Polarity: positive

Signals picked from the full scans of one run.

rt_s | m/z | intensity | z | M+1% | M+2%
878 | 529.433 | 5.1e1 | - | - | -
878 | 696.341 | 4.4e1 | - | - | -
878 | 656.319 | 4.0e1 | - | - | -
878 | 536.521 | 3.9e1 | - | - | -
879 | 257.268 | 1.2e2 | - | - | -
879 | 424.374 | 7.4e1 | - | - | -
879 | 659.516 | 4.9e1 | - | - | -
879 | 527.426 | 3.9e1 | - | - | -
879 | 562.524 | 3.5e1 | - | - | -
879 | 716.551 | 3.5e1 | - | - | -
880 | 614.482 | 9.3e1 | - | - | -
880 | 512.412 | 5.1e1 | - | - | -
880 | 540.450 | 4.9e1 | - | - | -
880 | 335.281 | 5.5e1 | - | - | -
881 | 257.265 | 1.0e2 | - | - | -
881 | 572.448 | 5.9e1 | - | - | -
881 | 780.256 | 5.8e1 | - | - | -
881 | 527.438 | 4.1e1 | - | - | -
881 | 394.350 | 3.6e1 | - | - | -
881 | 408.369 | 4.5e1 | - | - | -
881 | 367.621 | 4.5e1 | - | - | -
881 | 394.344 | 4.4e1 | - | - | -
882 | 528.416 | 9.0e1 | - | - | -
882 | 746.556 | 5.0e1 | - | - | -
882 | 738.395 | 4.2e1 | - | - | -
882 | 408.360 | 5.5e1 | - | - | -
882 | 640.294 | 4.8e1 | - | - | -
882 | 552.548 | 4.0e1 | - | - | -
883 | 721.376 | 9.0e1 | - | - | -
883 | 636.294 | 7.9e1 | - | - | -
883 | 724.377 | 5.8e1 | - | - | -
883 | 366.317 | 4.9e1 | 1 | 34 | -
883 | 738.385 | 4.2e1 | - | - | -
883 | 423.350 | 4.1e1 | - | - | -
883 | 516.455 | 4.0e1 | - | - | -
883 | 659.282 | 4.0e1 | - | - | -
883 | 488.410 | 3.9e1 | - | - | -
883 | 450.403 | 5.5e1 | - | - | -
883 | 668.351 | 4.9e1 | - | - | -
883 | 556.440 | 4.1e1 | - | - | -
